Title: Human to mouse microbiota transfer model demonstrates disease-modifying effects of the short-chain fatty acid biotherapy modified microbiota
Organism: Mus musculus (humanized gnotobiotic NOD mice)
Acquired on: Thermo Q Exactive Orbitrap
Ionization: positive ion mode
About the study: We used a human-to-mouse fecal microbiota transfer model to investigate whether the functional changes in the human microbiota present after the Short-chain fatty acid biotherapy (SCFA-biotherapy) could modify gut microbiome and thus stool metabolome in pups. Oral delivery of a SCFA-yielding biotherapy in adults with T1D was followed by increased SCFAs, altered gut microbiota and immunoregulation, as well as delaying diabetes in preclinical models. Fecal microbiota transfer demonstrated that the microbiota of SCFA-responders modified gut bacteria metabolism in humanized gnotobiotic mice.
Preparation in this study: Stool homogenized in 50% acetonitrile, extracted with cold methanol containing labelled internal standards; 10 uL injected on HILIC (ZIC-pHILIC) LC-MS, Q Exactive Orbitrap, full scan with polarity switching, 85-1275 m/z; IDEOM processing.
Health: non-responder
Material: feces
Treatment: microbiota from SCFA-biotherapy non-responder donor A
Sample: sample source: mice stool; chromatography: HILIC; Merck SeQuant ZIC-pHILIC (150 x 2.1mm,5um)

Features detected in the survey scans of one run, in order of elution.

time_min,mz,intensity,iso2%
10.73,217.0982,3.6e6,-
10.73,392.1553,3.3e6,-
10.73,333.1337,2.1e6,-
10.73,211.1180,1.9e6,-
10.73,354.2078,1.6e6,-
10.73,280.0926,1.6e6,-
10.75,329.1349,1.9e6,-
10.75,291.1558,1.5e6,-
10.75,193.1423,1.5e6,-
10.75,208.1393,1.3e6,-
10.75,352.1601,1.3e6,-
10.76,208.0977,4.1e6,-
10.76,312.1075,3.7e6,-
10.76,208.0282,3.1e6,-
10.76,208.0873,2.9e6,-
10.76,468.1475,1.2e6,-
10.76,241.0818,1.2e6,-
10.76,192.0661,1.1e6,-
10.78,300.1439,3.4e6,-
10.78,368.1337,3.3e6,-
10.78,126.0664,1.3e6,-
10.78,208.1433,1.2e6,-
10.79,208.0816,4.6e6,-
10.79,167.0819,3.9e6,-
10.79,159.0767,3.2e6,-
10.79,134.0602,2.4e6,-
10.79,459.0780,2.0e6,-
10.79,246.0167,1.7e6,-
10.79,298.0905,1.7e6,-
10.79,234.0876,1.6e6,-
10.79,350.1815,1.4e6,-
10.79,182.1031,1.3e6,-
10.81,255.0971,3.4e6,-
10.81,382.1984,1.4e6,-
10.81,200.1032,1.2e6,-
10.81,233.1124,1.2e6,-
10.81,137.0406,1.1e6,-
10.81,260.1022,1.1e6,-
10.81,346.1119,1.0e6,-
10.81,211.0944,9.9e5,-
10.82,187.0582,5.1e6,-
10.82,227.1282,3.3e6,-
10.82,300.1200,2.8e6,-
10.82,453.2347,2.5e6,-
10.82,508.1431,2.4e6,-
10.82,452.1770,2.0e6,-
10.82,379.1801,2.0e6,-
10.82,382.1624,1.9e6,-
10.82,244.1548,1.8e6,-
10.82,188.1286,1.4e6,-
10.82,165.0761,1.4e6,-
10.82,253.0697,1.2e6,-
10.82,366.1175,1.1e6,-
10.82,214.0814,1.0e6,-
10.84,361.1685,3.3e6,-
10.84,131.0898,3.3e6,-
10.84,271.0812,3.1e6,-
10.84,498.1233,2.7e6,-
10.84,214.1189,2.6e6,-
10.84,146.0715,2.6e6,-
10.84,324.1104,2.5e6,-
10.84,144.0445,2.0e6,-
10.84,415.1149,1.9e6,-
10.84,148.0395,1.8e6,-
10.84,116.0496,1.6e6,-
10.84,225.0982,1.6e6,-
10.84,404.1544,1.4e6,-
10.84,104.0707,1.2e6,-
10.85,214.0714,3.0e6,-
10.85,417.2012,1.5e6,-
10.85,333.1156,1.4e6,-
10.87,373.1604,2.7e6,-
10.87,147.0654,2.5e6,-
10.87,208.1181,2.1e6,-
10.87,266.0888,2.0e6,-
10.87,290.0868,1.9e6,-
10.87,208.0339,1.6e6,-
10.87,385.1606,1.3e6,-
10.87,316.1018,1.0e6,-
10.87,141.1137,1.0e6,-
10.88,202.1190,3.4e6,-
10.88,184.1085,3.4e6,-
10.88,175.0794,3.2e6,-
10.88,265.1186,3.0e6,-
10.88,138.0494,2.7e6,-
10.88,159.0632,2.4e6,-
10.88,386.1441,1.6e6,-
10.88,257.1240,1.5e6,-
10.88,205.1188,1.5e6,-
10.88,317.1711,1.1e6,-
10.90,334.1764,2.1e6,-
10.90,400.1800,1.9e6,-
10.90,349.1519,1.8e6,-
10.90,232.0819,1.6e6,-
10.90,299.1602,1.6e6,-
10.90,363.1762,1.4e6,-
10.90,393.1611,1.2e6,-
10.90,250.0935,1.2e6,-
10.90,192.1239,1.1e6,-
10.91,308.1445,4.6e6,-
10.91,342.1559,4.3e6,-
10.91,295.1424,4.3e6,-
10.91,198.0876,2.6e6,-
10.91,310.1496,1.6e6,-
10.91,281.1474,1.3e6,-
10.91,182.0932,1.3e6,-
10.93,322.1504,1.2e6,-
10.93,383.1441,1.1e6,-
10.93,292.0730,1.1e6,-
10.94,248.1494,2.3e6,-
10.94,476.1742,1.2e6,-
10.94,363.1547,1.1e6,-
10.96,305.1497,2.7e6,-
10.96,199.0802,1.9e6,-
10.96,225.0765,1.3e6,-
10.96,203.1031,1.1e6,-
10.98,214.1079,3.4e6,-
10.98,142.0502,1.7e6,-
10.98,219.1062,1.2e6,-
10.99,228.0984,3.5e6,-
10.99,565.1556,3.3e6,-
10.99,295.1654,2.3e6,-
10.99,406.1712,1.9e6,-
10.99,237.1349,1.7e6,-
10.99,384.1869,1.0e6,-
10.99,396.1848,1.0e6,-
11.01,215.1029,3.1e6,-
11.01,179.1071,1.9e6,-
11.01,358.1493,1.6e6,-
11.01,214.0914,1.4e6,-
11.01,231.1065,1.2e6,-
11.01,182.0932,1.2e6,-
11.01,92.1103,1.2e6,-
11.02,243.1230,4.6e6,-
11.02,289.0921,4.1e6,-
11.02,297.1810,3.7e6,-
11.02,326.1446,3.5e6,-
11.02,213.0870,3.2e6,-
11.02,421.1584,2.7e6,-
11.02,367.1496,2.7e6,-
11.02,114.0552,1.3e6,-
11.02,185.0642,1.3e6,-
11.02,304.1764,1.2e6,-
11.02,387.1773,1.0e6,-
11.04,260.1496,5.0e6,-
11.04,210.0766,4.9e6,-
11.04,265.1051,4.9e6,-
11.04,86.0965,3.0e6,-
11.04,196.0611,2.7e6,-
11.04,272.1247,2.4e6,-
11.04,148.0607,2.2e6,-
11.04,227.1139,1.8e6,-
11.04,422.1644,1.4e6,-
11.04,334.1500,1.4e6,-
11.04,242.1390,1.3e6,-
11.04,368.1714,1.3e6,-
11.04,203.1397,1.2e6,-
11.04,413.1927,1.1e6,-
11.04,200.1287,1.0e6,-
11.05,341.1337,1.6e6,-
11.05,225.1225,1.1e6,-
11.07,225.1124,2.7e6,-
11.07,359.1447,2.1e6,-
11.07,147.0766,1.9e6,-
11.07,397.1613,1.6e6,-
11.08,375.1926,4.5e6,-
11.08,332.1508,3.0e6,-
11.08,328.1385,2.7e6,-
11.08,183.0746,2.6e6,-
11.08,278.0893,2.4e6,-
11.08,227.0531,2.1e6,-
11.08,178.0715,2.0e6,-
11.08,241.1066,1.4e6,-
11.08,328.1011,1.3e6,-
11.08,275.1599,1.2e6,-
11.08,288.1232,1.1e6,-
11.10,231.0863,1.8e6,-
11.10,129.0661,1.7e6,-
11.10,340.1235,1.4e6,-
11.10,303.1052,1.2e6,-
11.10,356.1333,1.2e6,-
11.10,277.1550,1.2e6,-
11.10,476.3290,1.1e6,-
11.10,323.1230,1.0e6,-
11.11,191.1031,1.7e6,-
11.11,382.1975,1.4e6,-
11.11,360.1288,1.2e6,-
11.11,255.1455,1.1e6,-
11.11,180.1161,1.0e6,-
11.13,344.1329,2.3e6,-
11.13,334.0923,2.3e6,-
11.13,245.1862,1.6e6,-
11.13,236.0668,1.3e6,-
11.14,412.1462,3.2e6,-
11.14,187.0718,2.4e6,-
11.14,214.0824,2.3e6,-
11.14,209.0925,1.7e6,-
11.16,239.1028,2.3e6,-
11.16,278.1499,1.9e6,-
11.16,118.0996,1.4e6,-
